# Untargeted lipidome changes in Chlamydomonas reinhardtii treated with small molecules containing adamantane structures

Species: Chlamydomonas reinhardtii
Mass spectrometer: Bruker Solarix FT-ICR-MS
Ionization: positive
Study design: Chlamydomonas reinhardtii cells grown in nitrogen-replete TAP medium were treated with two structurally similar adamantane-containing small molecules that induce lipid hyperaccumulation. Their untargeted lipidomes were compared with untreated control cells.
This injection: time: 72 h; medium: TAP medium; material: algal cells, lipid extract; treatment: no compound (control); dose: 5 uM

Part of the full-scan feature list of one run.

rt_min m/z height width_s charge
27.85 1645.019 8.3e6 13 1
27.85 782.511 4.8e6 5 -
27.85 1587.370 2.2e6 17 -
27.86 1614.385 8.1e6 19 1
27.86 748.554 6.7e6 16 1
27.86 1928.096 4.4e6 10 -
27.86 1644.731 2.6e6 5 -
27.86 1588.208 1.8e6 4 -
27.87 1932.265 5.1e6 21 -
27.87 1928.115 4.3e6 16 -
27.87 848.556 3.3e6 17 1
27.87 1606.998 1.9e6 19 -
27.88 749.596 4.6e6 27 -
27.88 424.362 3.3e6 13 2
27.88 732.541 2.6e6 6 1
27.88 825.715 2.3e6 6 -
27.89 774.607 2.8e6 29 1
27.90 874.556 2.2e6 32 1
27.90 411.341 2.0e6 15 2
27.90 437.368 2.0e6 19 2
27.90 1608.004 1.9e6 16 1
27.91 424.372 3.6e6 12 2
27.91 774.559 2.6e6 11 1
27.91 762.560 2.4e6 5 -
27.93 874.615 8.3e6 19 1
27.93 822.701 7.3e6 14 -
27.93 1654.968 4.5e6 6 1
27.93 1940.650 4.5e6 9 -
27.93 437.352 4.3e6 17 2
27.93 374.274 2.6e6 31 -
27.93 901.780 2.2e6 16 -
27.93 1666.972 2.1e6 11 1
27.93 1457.454 2.0e6 75 -
27.93 367.287 1.8e6 43 -
27.94 822.737 6.0e6 15 -
27.94 822.603 4.4e6 14 -
27.94 760.567 4.1e6 18 -
27.94 1624.993 1.8e6 45 -
27.94 750.572 1.7e6 23 -
27.95 712.542 5.5e6 5 -
